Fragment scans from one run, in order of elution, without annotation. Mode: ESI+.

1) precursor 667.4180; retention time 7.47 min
- 99.079 : 3
- 101.022 : 4
- 145.049 : 3
- 183.061 : 4
- 211.208 : 5
- 221.122 : 3
- 233.200 : 4
- 240.108 : 4
- 243.077 : 3
- 255.155 : 6
- 270.896 : 4
- 285.237 : 6
- 286.237 : 3
- 305.997 : 3
- 313.273 : 4
- 319.221 : 3
- 320.231 : 4
- 343.221 : 100
- 343.298 : 4
- 344.227 : 57
- 345.227 : 9
- 347.185 : 3
- 349.280 : 3
- 361.245 : 3
- 374.192 : 3
- 375.261 : 4
- 383.178 : 3
- 414.189 : 3
- 421.312 : 3
- 439.193 : 10
- 440.186 : 5
- 469.274 : 18
- 470.283 : 9
- 485.376 : 3
- 505.354 : 6
- 519.763 : 3

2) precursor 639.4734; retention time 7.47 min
- 319.223 : 65
- 320.226 : 12
- 343.223 : 100
- 344.226 : 18
- 345.232 : 3

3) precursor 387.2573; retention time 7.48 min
- 116.062 : 5
- 140.052 : 5
- 152.054 : 5
- 155.016 : 5
- 163.042 : 7
- 178.067 : 7
- 189.038 : 5
- 190.066 : 5
- 216.107 : 6
- 223.091 : 6
- 226.170 : 5
- 229.170 : 7
- 232.041 : 7
- 232.077 : 5
- 252.198 : 5
- 253.150 : 5
- 300.166 : 7
- 306.189 : 5
- 309.268 : 5
- 319.225 : 100
- 320.225 : 24
- 321.225 : 6
- 325.241 : 7
- 327.232 : 7
- 330.231 : 5
- 341.178 : 5
- 341.917 : 6
- 342.190 : 5
- 349.258 : 5
- 354.186 : 9
- 355.191 : 8
- 365.207 : 6
- 385.183 : 5
- 385.233 : 5
- 385.283 : 6
- 385.327 : 7

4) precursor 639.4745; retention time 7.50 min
- 319.224 : 72
- 320.227 : 12
- 343.223 : 100
- 344.226 : 24
- 345.230 : 4

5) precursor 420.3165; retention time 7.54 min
- 89.911 : 27
- 120.983 : 26
- 143.071 : 31
- 153.048 : 26
- 155.006 : 27
- 161.127 : 26
- 167.106 : 28
- 195.012 : 32
- 205.198 : 27
- 221.187 : 31
- 233.082 : 34
- 239.153 : 26
- 242.860 : 29
- 248.027 : 27
- 251.156 : 27
- 269.104 : 39
- 274.192 : 28
- 282.898 : 33
- 292.120 : 31
- 306.206 : 31
- 310.067 : 27
- 317.179 : 27
- 319.214 : 26
- 323.187 : 29
- 343.224 : 100
- 344.170 : 27
- 344.225 : 82
- 345.164 : 28
- 346.793 : 26
- 367.226 : 28
- 375.194 : 31
- 383.345 : 29
- 417.299 : 31
- 418.095 : 28
- 418.164 : 27
- 418.300 : 29

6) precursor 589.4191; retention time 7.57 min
- 111.045 : 41
- 207.104 : 36
- 223.136 : 37
- 229.211 : 37
- 266.202 : 49
- 267.162 : 62
- 279.187 : 82
- 283.135 : 65
- 283.166 : 38
- 285.168 : 92
- 299.149 : 35
- 301.195 : 35
- 313.226 : 43
- 319.243 : 38
- 333.189 : 35
- 343.222 : 88
- 362.050 : 35
- 362.296 : 35
- 362.415 : 38
- 362.701 : 44
- 362.804 : 80
- 363.191 : 35
- 371.276 : 42
- 380.807 : 45
- 391.809 : 40
- 421.190 : 42
- 458.273 : 39
- 510.342 : 36
- 511.348 : 38
- 528.338 : 62
- 529.334 : 43
- 551.362 : 100
- 587.267 : 40
- 587.325 : 35
- 587.396 : 40
- 587.472 : 35

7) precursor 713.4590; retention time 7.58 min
- 135.043 : 41
- 145.054 : 43
- 195.140 : 37
- 237.160 : 46
- 241.071 : 39
- 251.200 : 45
- 259.251 : 43
- 288.154 : 39
- 291.190 : 39
- 303.153 : 68
- 313.283 : 99
- 337.922 : 39
- 339.145 : 59
- 365.215 : 50
- 373.262 : 43
- 374.313 : 52
- 375.318 : 39
- 378.235 : 42
- 382.146 : 39
- 388.323 : 60
- 391.242 : 37
- 391.280 : 62
- 397.257 : 39
- 420.307 : 91
- 421.313 : 57
- 457.200 : 58
- 458.210 : 53
- 497.310 : 77
- 498.304 : 100
- 533.162 : 49
- 589.200 : 43
- 602.331 : 42
- 646.321 : 47
- 647.328 : 38
- 709.418 : 45
- 711.420 : 88

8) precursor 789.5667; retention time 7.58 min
- 123.125 : 18
- 125.097 : 18
- 183.112 : 18
- 187.074 : 19
- 199.080 : 18
- 206.126 : 19
- 212.135 : 20
- 221.107 : 31
- 238.080 : 21
- 254.101 : 20
- 262.172 : 22
- 263.986 : 20
- 275.208 : 34
- 311.151 : 23
- 315.279 : 18
- 371.100 : 21
- 371.155 : 18
- 418.177 : 19
- 420.308 : 25
- 421.321 : 18
- 433.297 : 18
- 463.336 : 20
- 467.526 : 20
- 469.284 : 42
- 470.263 : 22
- 494.549 : 18
- 500.305 : 19
- 563.394 : 22
- 574.409 : 19
- 769.361 : 19
- 771.543 : 23
- 775.418 : 18
- 786.512 : 19
- 787.440 : 27
- 787.529 : 100
- 787.799 : 18

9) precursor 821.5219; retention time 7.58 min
- 109.099 : 15
- 121.095 : 19
- 217.156 : 18
- 243.118 : 16
- 244.047 : 16
- 259.206 : 15
- 265.178 : 17
- 267.152 : 22
- 301.212 : 18
- 313.275 : 27
- 314.266 : 16
- 323.213 : 17
- 343.216 : 28
- 343.255 : 15
- 347.185 : 31
- 352.218 : 23
- 365.253 : 16
- 381.217 : 17
- 420.318 : 24
- 457.332 : 15
- 461.354 : 16
- 475.324 : 16
- 491.138 : 16
- 495.271 : 16
- 497.305 : 100
- 498.105 : 18
- 499.323 : 17
- 522.601 : 15
- 565.265 : 27
- 569.294 : 17
- 585.640 : 17
- 704.472 : 16
- 785.571 : 25
- 818.568 : 17
- 819.531 : 28
- 819.588 : 24

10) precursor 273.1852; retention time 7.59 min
- 103.075 : 10
- 104.075 : 9
- 105.076 : 8
- 109.100 : 9
- 111.024 : 8
- 114.088 : 7
- 114.982 : 11
- 121.106 : 8
- 123.115 : 7
- 124.115 : 9
- 131.104 : 8
- 138.135 : 7
- 140.121 : 9
- 147.116 : 7
- 159.117 : 8
- 177.065 : 8
- 189.137 : 8
- 189.165 : 9
- 191.119 : 9
- 194.202 : 9
- 195.121 : 10
- 211.202 : 13
- 212.208 : 33
- 219.173 : 9
- 229.213 : 43
- 230.218 : 100
- 231.219 : 20
- 247.226 : 9
- 248.229 : 24
- 255.235 : 8
- 257.194 : 9
- 260.326 : 8
- 269.924 : 7
- 270.314 : 8
- 271.208 : 8
- 271.293 : 8

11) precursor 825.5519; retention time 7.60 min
- 130.028 : 16
- 149.100 : 17
- 174.030 : 16
- 179.063 : 16
- 211.035 : 15
- 239.159 : 16
- 252.182 : 15
- 261.103 : 15
- 279.164 : 15
- 291.064 : 15
- 313.272 : 23
- 315.272 : 16
- 351.206 : 29
- 355.217 : 16
- 360.148 : 16
- 411.254 : 18
- 415.284 : 15
- 475.379 : 15
- 478.334 : 16
- 487.330 : 15
- 497.310 : 73
- 498.309 : 23
- 509.573 : 16
- 551.190 : 16
- 569.286 : 16
- 583.252 : 22
- 591.405 : 15
- 595.330 : 15
- 596.382 : 16
- 674.233 : 17
- 688.478 : 16
- 709.413 : 18
- 725.043 : 21
- 821.499 : 46
- 822.505 : 76
- 823.516 : 100

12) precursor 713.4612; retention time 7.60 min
- 95.084 : 25
- 149.131 : 25
- 189.118 : 25
- 213.090 : 28
- 235.101 : 28
- 249.158 : 26
- 273.177 : 30
- 286.323 : 24
- 295.194 : 24
- 297.157 : 25
- 303.125 : 26
- 307.256 : 29
- 311.248 : 25
- 329.177 : 30
- 331.201 : 25
- 344.238 : 29
- 367.236 : 26
- 368.234 : 41
- 374.124 : 25
- 374.305 : 44
- 379.211 : 25
- 387.214 : 25
- 389.347 : 30
- 391.281 : 40
- 392.281 : 39
- 396.222 : 25
- 457.193 : 28
- 457.220 : 35
- 487.225 : 29
- 497.307 : 60
- 498.311 : 39
- 541.263 : 26
- 681.441 : 26
- 709.413 : 37
- 711.430 : 100
- 711.579 : 28

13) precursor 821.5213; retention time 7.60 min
- 131.088 : 21
- 230.141 : 17
- 239.242 : 18
- 245.087 : 18
- 273.180 : 23
- 275.202 : 20
- 319.217 : 17
- 343.227 : 18
- 347.183 : 26
- 349.203 : 31
- 350.200 : 18
- 351.214 : 56
- 372.259 : 17
- 385.094 : 17
- 415.232 : 18
- 471.296 : 17
- 491.337 : 17
- 497.306 : 100
- 498.308 : 34
- 516.312 : 18
- 523.336 : 19
- 559.350 : 17
- 569.289 : 52
- 580.325 : 22
- 593.396 : 18
- 595.395 : 18
- 596.319 : 17
- 627.466 : 18
- 641.478 : 17
- 791.838 : 21
- 803.558 : 21
- 809.912 : 17
- 817.569 : 21
- 818.526 : 18
- 819.481 : 28
- 819.667 : 17

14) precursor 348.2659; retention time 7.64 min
- 109.026 : 18
- 109.065 : 26
- 129.072 : 21
- 136.123 : 31
- 142.166 : 24
- 151.111 : 20
- 153.085 : 23
- 160.993 : 25
- 161.114 : 26
- 163.027 : 24
- 171.117 : 19
- 176.925 : 28
- 181.087 : 21
- 183.117 : 22
- 205.087 : 19
- 221.148 : 20
- 243.165 : 21
- 262.704 : 18
- 267.161 : 100
- 273.174 : 55
- 273.709 : 18
- 278.137 : 20
- 285.172 : 89
- 300.207 : 22
- 303.163 : 23
- 305.079 : 21
- 309.048 : 18
- 316.163 : 24
- 326.168 : 19
- 329.270 : 24
- 345.231 : 20
- 346.246 : 16

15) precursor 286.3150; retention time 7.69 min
- 87.994 : 33
- 137.096 : 39
- 146.056 : 33
- 147.116 : 39
- 150.127 : 30
- 174.964 : 42
- 191.141 : 39
- 194.982 : 30
- 215.164 : 35
- 221.220 : 38
- 228.147 : 38
- 262.927 : 31
- 268.305 : 43
- 276.143 : 31
- 284.290 : 100
- 284.326 : 43

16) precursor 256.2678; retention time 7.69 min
- 92.056 : 75
- 102.095 : 100
- 139.107 : 78
- 158.155 : 62
- 159.087 : 65
- 185.130 : 57
- 187.172 : 78
- 193.160 : 71
- 205.198 : 70
- 207.178 : 87
- 225.189 : 75
- 248.083 : 67

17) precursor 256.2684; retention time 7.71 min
- 102.089 : 79
- 107.087 : 95
- 109.101 : 76
- 111.039 : 71
- 111.118 : 95
- 113.133 : 67
- 115.042 : 98
- 123.078 : 72
- 127.110 : 76
- 133.100 : 86
- 135.108 : 74
- 137.098 : 78
- 149.026 : 93
- 156.148 : 66
- 163.139 : 79
- 165.164 : 88
- 176.970 : 66
- 181.119 : 74
- 189.090 : 72
- 191.942 : 71
- 193.905 : 72
- 205.934 : 69
- 209.151 : 60
- 212.973 : 81
- 213.883 : 60
- 213.924 : 72
- 214.122 : 79
- 214.230 : 78
- 222.126 : 88
- 227.128 : 69
- 232.083 : 91
- 233.088 : 71
- 240.228 : 100
- 253.254 : 74

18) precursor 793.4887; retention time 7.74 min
- 203.056 : 37
- 243.081 : 48
- 265.083 : 35
- 267.161 : 35
- 285.240 : 58
- 286.246 : 35
- 288.252 : 40
- 313.277 : 86
- 339.100 : 35
- 347.177 : 35
- 365.185 : 41
- 371.671 : 35
- 374.108 : 38
- 385.184 : 65
- 395.230 : 36
- 453.191 : 37
- 459.351 : 38
- 466.549 : 39
- 468.313 : 35
- 469.274 : 100
- 470.275 : 43
- 498.162 : 35
- 541.303 : 58
- 551.301 : 46
- 565.247 : 55
- 566.806 : 38
- 613.410 : 35
- 617.436 : 96
- 653.390 : 53
- 719.436 : 46
- 725.443 : 36
- 747.428 : 44
- 772.637 : 40
- 774.486 : 38
- 789.535 : 43
- 791.462 : 51

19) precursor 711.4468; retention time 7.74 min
- 105.076 : 33
- 131.051 : 33
- 137.121 : 39
- 151.123 : 33
- 153.055 : 35
- 159.112 : 38
- 181.068 : 39
- 241.179 : 40
- 251.184 : 34
- 254.139 : 37
- 257.178 : 37
- 267.181 : 39
- 292.965 : 41
- 293.130 : 69
- 297.204 : 41
- 319.253 : 36
- 331.103 : 35
- 339.221 : 34
- 343.221 : 38
- 344.221 : 33
- 352.274 : 33
- 383.275 : 42
- 387.248 : 60
- 388.895 : 37
- 389.181 : 41
- 390.281 : 41
- 413.193 : 34
- 430.170 : 33
- 455.187 : 100
- 456.194 : 41
- 460.358 : 34
- 497.304 : 76
- 498.313 : 54
- 507.920 : 38
- 643.116 : 33
- 709.405 : 55

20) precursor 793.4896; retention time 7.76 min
- 137.093 : 28
- 167.139 : 33
- 216.922 : 29
- 248.237 : 31
- 253.153 : 38
- 285.236 : 42
- 304.228 : 30
- 307.193 : 31
- 313.271 : 45
- 320.235 : 33
- 363.152 : 32
- 388.138 : 35
- 388.879 : 28
- 431.311 : 32
- 469.280 : 100
- 470.273 : 75
- 483.296 : 28
- 500.315 : 29
- 541.289 : 38
- 541.300 : 34
- 547.387 : 35
- 556.327 : 35
- 565.257 : 62
- 566.273 : 38
- 615.422 : 35
- 630.305 : 34
- 631.402 : 30
- 650.278 : 29
- 653.400 : 36
- 669.388 : 34
- 679.452 : 33
- 719.687 : 31
- 748.417 : 37
- 789.540 : 35
- 791.442 : 61
- 791.568 : 45

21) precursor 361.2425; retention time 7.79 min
- 109.066 : 14
- 139.037 : 17
- 191.176 : 13
- 194.124 : 17
- 205.158 : 13
- 217.153 : 14
- 223.123 : 15
- 226.948 : 32
- 234.086 : 13
- 234.157 : 22
- 235.134 : 14
- 239.171 : 14
- 243.264 : 12
- 270.088 : 13
- 271.162 : 12
- 275.237 : 13
- 280.119 : 13
- 281.156 : 15
- 286.314 : 13
- 289.169 : 12
- 301.203 : 14
- 317.207 : 15
- 318.283 : 13
- 319.231 : 12
- 322.240 : 13
- 324.197 : 16
- 328.263 : 16
- 343.224 : 100
- 344.118 : 19
- 344.221 : 35
- 344.277 : 12
- 345.282 : 12
- 347.301 : 13
- 359.133 : 14
- 359.165 : 13
- 359.248 : 30

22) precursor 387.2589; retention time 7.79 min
- 120.079 : 11
- 149.134 : 10
- 155.850 : 10
- 157.080 : 10
- 177.109 : 11
- 184.075 : 18
- 193.080 : 14
- 211.064 : 14
- 213.866 : 10
- 217.119 : 25
- 237.279 : 10
- 251.077 : 13
- 258.158 : 15
- 261.151 : 13
- 275.158 : 11
- 283.799 : 10
- 285.044 : 10
- 298.152 : 11
- 299.162 : 10
- 319.218 : 11
- 327.283 : 11
- 328.133 : 12
- 328.736 : 13
- 330.336 : 11
- 343.901 : 11
- 345.208 : 12
- 346.989 : 10
- 356.192 : 13
- 363.122 : 11
- 385.154 : 12
- 385.232 : 46
- 385.267 : 100

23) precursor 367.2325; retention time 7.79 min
- 93.069 : 25
- 137.091 : 23
- 162.101 : 25
- 179.137 : 30
- 183.142 : 31
- 206.137 : 25
- 255.229 : 23
- 279.900 : 25
- 295.057 : 26
- 299.153 : 23
- 301.080 : 27
- 319.225 : 100
- 320.863 : 23
- 349.262 : 23
- 349.314 : 25
- 350.114 : 22
- 353.291 : 27
- 358.054 : 32
- 365.148 : 29
- 365.237 : 35

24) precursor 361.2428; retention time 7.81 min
- 109.102 : 7
- 124.125 : 5
- 147.116 : 6
- 149.102 : 6
- 155.069 : 6
- 158.964 : 11
- 164.165 : 7
- 223.127 : 23
- 226.949 : 7
- 234.155 : 14
- 235.129 : 6
- 235.161 : 7
- 259.324 : 6
- 263.156 : 7
- 265.213 : 5
- 265.255 : 6
- 275.112 : 6
- 275.155 : 10
- 281.190 : 5
- 283.839 : 6
- 286.307 : 10
- 292.260 : 5
- 299.191 : 5
- 305.844 : 5
- 307.999 : 6
- 313.190 : 6
- 315.276 : 5
- 317.215 : 8
- 319.132 : 5
- 319.218 : 8
- 343.222 : 100
- 344.227 : 15
- 345.270 : 6
- 346.274 : 15
- 353.968 : 5
- 359.222 : 9

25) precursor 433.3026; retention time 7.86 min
- 115.955 : 31
- 147.996 : 23
- 193.197 : 24
- 194.082 : 32
- 195.107 : 23
- 199.150 : 29
- 203.136 : 33
- 208.107 : 25
- 213.116 : 23
- 213.185 : 25
- 223.136 : 26
- 247.182 : 29
- 252.090 : 23
- 255.225 : 24
- 266.151 : 26
- 275.157 : 49
- 279.200 : 30
- 290.191 : 30
- 299.190 : 25
- 301.142 : 23
- 308.142 : 33
- 308.712 : 23
- 317.247 : 31
- 317.725 : 29
- 333.131 : 24
- 339.203 : 26
- 347.271 : 26
- 363.252 : 100
- 364.250 : 68
- 373.957 : 24
- 385.235 : 41
- 392.222 : 31
- 394.109 : 24
- 430.306 : 27
- 430.389 : 24
- 431.293 : 30

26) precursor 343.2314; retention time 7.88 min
- 109.103 : 46
- 123.114 : 37
- 139.111 : 35
- 142.078 : 40
- 148.122 : 42
- 149.131 : 38
- 155.108 : 70
- 159.072 : 34
- 161.137 : 33
- 165.133 : 35
- 173.118 : 35
- 175.150 : 36
- 185.154 : 32
- 188.076 : 37
- 190.140 : 41
- 195.132 : 39
- 196.092 : 41
- 201.147 : 83
- 202.150 : 45
- 207.141 : 39
- 211.066 : 36
- 231.844 : 32
- 241.180 : 35
- 261.202 : 32
- 277.214 : 100
- 278.230 : 65
- 285.235 : 39
- 286.305 : 39
- 288.171 : 35
- 299.190 : 54
- 301.146 : 32
- 305.241 : 49
- 323.258 : 35
- 324.269 : 34
- 341.145 : 33
- 341.202 : 45

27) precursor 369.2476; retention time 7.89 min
- 117.064 : 32
- 149.091 : 30
- 153.070 : 28
- 155.080 : 34
- 173.128 : 29
- 175.108 : 31
- 176.094 : 38
- 179.142 : 31
- 182.041 : 41
- 188.136 : 31
- 193.071 : 38
- 193.121 : 43
- 201.042 : 44
- 210.087 : 32
- 220.099 : 31
- 237.070 : 29
- 239.082 : 28
- 241.037 : 37
- 241.142 : 31
- 243.167 : 29
- 247.159 : 34
- 266.784 : 30
- 289.128 : 29
- 291.253 : 34
- 299.115 : 32
- 299.192 : 65
- 300.203 : 30
- 309.149 : 61
- 309.222 : 34
- 322.125 : 36
- 331.158 : 33
- 336.299 : 31
- 348.351 : 31
- 367.164 : 34
- 367.219 : 100
- 367.288 : 42

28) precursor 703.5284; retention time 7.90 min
- 137.978 : 2
- 149.056 : 2
- 175.108 : 2
- 180.073 : 3
- 191.101 : 3
- 194.124 : 2
- 209.115 : 4
- 223.130 : 6
- 226.947 : 3
- 234.157 : 5
- 235.129 : 22
- 235.160 : 3
- 236.137 : 2
- 237.132 : 3
- 247.162 : 4
- 249.147 : 2
- 274.155 : 2
- 275.158 : 16
- 276.164 : 3
- 291.151 : 4
- 307.229 : 3
- 318.265 : 3
- 345.240 : 7
- 346.241 : 3
- 347.251 : 5
- 361.233 : 4
- 362.238 : 2
- 363.248 : 100
- 364.251 : 20
- 365.256 : 3
- 367.186 : 2
- 367.223 : 4
- 429.180 : 2
- 700.501 : 2
- 701.382 : 2
- 701.500 : 4

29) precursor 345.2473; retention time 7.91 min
- 93.071 : 18
- 119.088 : 13
- 139.074 : 17
- 139.109 : 13
- 139.816 : 15
- 143.088 : 12
- 147.115 : 11
- 153.025 : 15
- 157.102 : 12
- 177.031 : 13
- 179.145 : 14
- 187.076 : 13
- 189.161 : 12
- 191.146 : 12
- 191.856 : 12
- 212.828 : 12
- 223.141 : 11
- 241.194 : 13
- 247.134 : 12
- 253.213 : 11
- 274.166 : 12
- 277.142 : 14
- 283.172 : 12
- 288.194 : 13
- 301.208 : 11
- 304.213 : 61
- 304.715 : 39
- 305.708 : 13
- 307.221 : 24
- 307.251 : 15
- 315.183 : 12
- 323.192 : 16
- 327.200 : 16
- 327.733 : 12
- 329.240 : 12
- 343.221 : 100

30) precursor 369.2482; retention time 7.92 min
- 131.084 : 14
- 133.034 : 15
- 140.958 : 16
- 147.118 : 14
- 149.126 : 15
- 165.162 : 19
- 189.096 : 13
- 189.159 : 27
- 195.073 : 14
- 201.039 : 13
- 207.169 : 16
- 208.179 : 18
- 219.137 : 15
- 221.109 : 13
- 223.097 : 13
- 225.018 : 15
- 234.976 : 13
- 235.131 : 17
- 247.131 : 22
- 252.719 : 14
- 253.213 : 27
- 263.128 : 100
- 281.138 : 34
- 282.149 : 21
- 297.173 : 14
- 299.151 : 20
- 305.277 : 13
- 307.218 : 21
- 308.149 : 15
- 308.233 : 14
- 310.238 : 13
- 313.165 : 17
- 332.252 : 15
- 350.266 : 13
- 367.215 : 24
- 367.332 : 17

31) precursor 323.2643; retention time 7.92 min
- 91.050 : 8
- 105.068 : 12
- 107.081 : 8
- 111.079 : 15
- 112.086 : 6
- 127.080 : 6
- 133.101 : 10
- 135.118 : 6
- 137.095 : 9
- 139.076 : 6
- 148.063 : 6
- 149.130 : 7
- 151.111 : 8
- 161.126 : 9
- 163.110 : 5
- 173.136 : 5
- 177.123 : 9
- 178.134 : 6
- 186.139 : 6
- 193.123 : 7
- 199.139 : 13
- 205.118 : 5
- 217.141 : 8
- 217.193 : 12
- 239.103 : 6
- 241.196 : 8
- 247.175 : 5
- 249.215 : 7
- 259.205 : 9
- 275.200 : 9
- 277.213 : 100
- 278.216 : 15
- 304.210 : 5
- 305.248 : 12
- 307.205 : 6
- 321.241 : 15

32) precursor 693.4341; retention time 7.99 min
- 127.038 : 16
- 160.070 : 13
- 161.096 : 14
- 165.090 : 16
- 171.125 : 14
- 203.055 : 15
- 217.115 : 15
- 229.119 : 17
- 253.149 : 16
- 259.068 : 15
- 271.152 : 22
- 285.244 : 35
- 303.152 : 14
- 318.176 : 15
- 334.214 : 14
- 345.242 : 77
- 346.249 : 31
- 369.188 : 14
- 369.239 : 100
- 370.238 : 47
- 371.245 : 16
- 407.203 : 33
- 410.251 : 16
- 440.143 : 14
- 447.299 : 18
- 465.203 : 59
- 467.380 : 14
- 469.275 : 86
- 469.352 : 13
- 470.274 : 30
- 473.336 : 13
- 479.252 : 13
- 498.304 : 15
- 513.353 : 19
- 531.701 : 15
- 551.399 : 13

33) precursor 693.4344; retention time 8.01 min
- 211.205 : 19
- 221.145 : 10
- 239.225 : 10
- 247.130 : 13
- 249.169 : 10
- 262.142 : 10
- 285.241 : 14
- 286.240 : 18
- 296.117 : 10
- 307.214 : 20
- 308.232 : 10
- 342.178 : 10
- 345.237 : 93
- 346.238 : 23
- 349.186 : 10
- 369.165 : 11
- 369.196 : 15
- 369.237 : 100
- 370.235 : 25
- 371.261 : 11
- 372.247 : 13
- 373.174 : 20
- 373.268 : 10
- 407.199 : 20
- 409.152 : 12
- 410.212 : 12
- 424.143 : 11
- 424.897 : 13
- 464.307 : 14
- 465.202 : 23
- 466.203 : 15
- 469.277 : 86
- 470.271 : 15
- 676.423 : 10
- 677.738 : 11
- 690.445 : 10

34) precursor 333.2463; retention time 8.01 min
- 117.081 : 77
- 143.080 : 60
- 145.099 : 47
- 161.129 : 46
- 165.025 : 55
- 173.127 : 43
- 175.145 : 64
- 191.121 : 60
- 207.175 : 43
- 227.875 : 43
- 233.151 : 42
- 237.189 : 47
- 254.116 : 42
- 263.129 : 42
- 271.075 : 48
- 282.177 : 64
- 285.186 : 100
- 285.211 : 55
- 286.190 : 42
- 289.215 : 78
- 292.235 : 45
- 304.212 : 47
- 311.188 : 46
- 311.244 : 53
- 318.232 : 57
- 323.222 : 51
- 331.106 : 47
- 331.200 : 61
- 331.223 : 93
- 331.261 : 93
- 331.708 : 58

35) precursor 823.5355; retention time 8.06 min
- 127.076 : 16
- 133.977 : 16
- 149.131 : 14
- 169.155 : 14
- 171.115 : 16
- 226.951 : 19
- 241.142 : 15
- 257.251 : 14
- 295.221 : 19
- 345.238 : 20
- 347.193 : 14
- 351.251 : 17
- 354.110 : 17
- 356.974 : 14
- 361.046 : 15
- 419.117 : 15
- 474.168 : 14
- 479.209 : 16
- 497.307 : 45
- 498.312 : 21
- 517.198 : 14
- 536.291 : 14
- 556.415 : 14
- 565.258 : 19
- 567.223 : 17
- 567.285 : 21
- 568.281 : 20
- 569.415 : 15
- 617.162 : 14
- 622.449 : 16
- 627.803 : 15
- 629.480 : 14
- 721.273 : 14
- 745.973 : 16
- 804.532 : 14
- 821.498 : 100

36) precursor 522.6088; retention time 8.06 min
- 95.084 : 42
- 111.041 : 43
- 163.007 : 35
- 163.116 : 34
- 176.065 : 46
- 205.155 : 43
- 207.098 : 45
- 225.111 : 42
- 226.122 : 40
- 237.162 : 38
- 248.178 : 39
- 250.922 : 46
- 265.242 : 38
- 270.315 : 100
- 274.135 : 36
- 306.070 : 45
- 315.162 : 35
- 327.164 : 41
- 345.240 : 25
- 353.130 : 33
- 358.174 : 45
- 371.207 : 42
- 386.978 : 42
- 397.209 : 34
- 420.287 : 42
- 435.055 : 34
- 441.133 : 36
- 503.311 : 38
- 519.325 : 42
- 519.414 : 36

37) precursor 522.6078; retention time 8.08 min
- 111.047 : 73
- 123.083 : 57
- 135.080 : 73
- 149.095 : 69
- 158.967 : 100
- 186.087 : 67
- 190.871 : 69
- 193.121 : 73
- 201.056 : 84
- 222.159 : 93
- 225.177 : 91
- 239.153 : 78
- 251.026 : 66
- 270.318 : 58
- 296.169 : 58
- 307.218 : 73
- 313.284 : 67
- 323.227 : 72
- 331.173 : 60
- 357.143 : 75
- 358.386 : 63
- 378.885 : 72
- 388.895 : 64
- 449.344 : 70
- 453.674 : 60
- 476.360 : 58
- 482.303 : 66
- 483.296 : 75
- 485.780 : 61
- 489.305 : 81
- 513.620 : 75
- 519.410 : 64
- 520.307 : 60
- 520.341 : 96
- 520.590 : 81
- 520.740 : 64

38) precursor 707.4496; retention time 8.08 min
- 121.060 : 22
- 158.974 : 26
- 183.015 : 20
- 201.068 : 26
- 202.077 : 23
- 217.124 : 20
- 221.143 : 22
- 237.104 : 24
- 243.082 : 23
- 286.239 : 21
- 287.165 : 24
- 295.195 : 25
- 299.195 : 22
- 307.074 : 35
- 313.279 : 25
- 321.259 : 24
- 330.326 : 21
- 345.236 : 100
- 346.229 : 23
- 387.251 : 67
- 389.263 : 34
- 390.274 : 26
- 410.073 : 24
- 424.161 : 21
- 459.198 : 23
- 469.278 : 44
- 470.279 : 35
- 475.318 : 26
- 479.218 : 31
- 480.212 : 25
- 505.372 : 26
- 523.227 : 22
- 540.282 : 24
- 641.372 : 21
- 670.512 : 21
- 705.409 : 24

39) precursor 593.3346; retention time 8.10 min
- 75.063 : 5
- 78.009 : 6
- 133.100 : 5
- 145.097 : 6
- 147.118 : 6
- 166.029 : 6
- 166.099 : 7
- 178.121 : 6
- 186.133 : 6
- 230.129 : 8
- 240.132 : 5
- 257.188 : 6
- 282.187 : 12
- 292.243 : 6
- 299.115 : 7
- 307.221 : 100
- 308.224 : 22
- 310.224 : 6
- 311.913 : 6
- 318.215 : 6
- 332.263 : 7
- 333.145 : 5
- 348.147 : 5
- 380.254 : 6
- 383.252 : 7
- 389.264 : 5
- 412.247 : 6
- 429.122 : 6
- 439.208 : 7
- 466.227 : 6
- 557.397 : 5
- 562.781 : 6
- 573.402 : 7
- 576.566 : 7
- 591.396 : 9
- 591.457 : 6

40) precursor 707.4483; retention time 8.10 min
- 147.082 : 16
- 147.118 : 14
- 159.084 : 22
- 177.086 : 14
- 179.145 : 16
- 185.040 : 15
- 197.127 : 16
- 217.141 : 15
- 243.205 : 16
- 256.174 : 15
- 261.138 : 16
- 306.175 : 15
- 312.328 : 16
- 314.092 : 17
- 315.282 : 14
- 334.240 : 15
- 343.233 : 16
- 345.237 : 100
- 346.246 : 16
- 355.163 : 16
- 363.175 : 15
- 379.094 : 18
- 387.238 : 14
- 388.255 : 23
- 389.264 : 32
- 408.212 : 15
- 416.115 : 15
- 417.261 : 21
- 456.370 : 16
- 469.274 : 51
- 470.274 : 15
- 479.223 : 25
- 480.224 : 16
- 527.391 : 14
- 690.358 : 15
- 693.447 : 15

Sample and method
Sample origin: Cyanobacteria
MS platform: maXis
Preparation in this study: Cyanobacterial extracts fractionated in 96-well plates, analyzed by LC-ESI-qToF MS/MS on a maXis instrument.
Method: LC-ESI-qToF MS/MS, maXis
Dataset: Cyanobacteria
Repository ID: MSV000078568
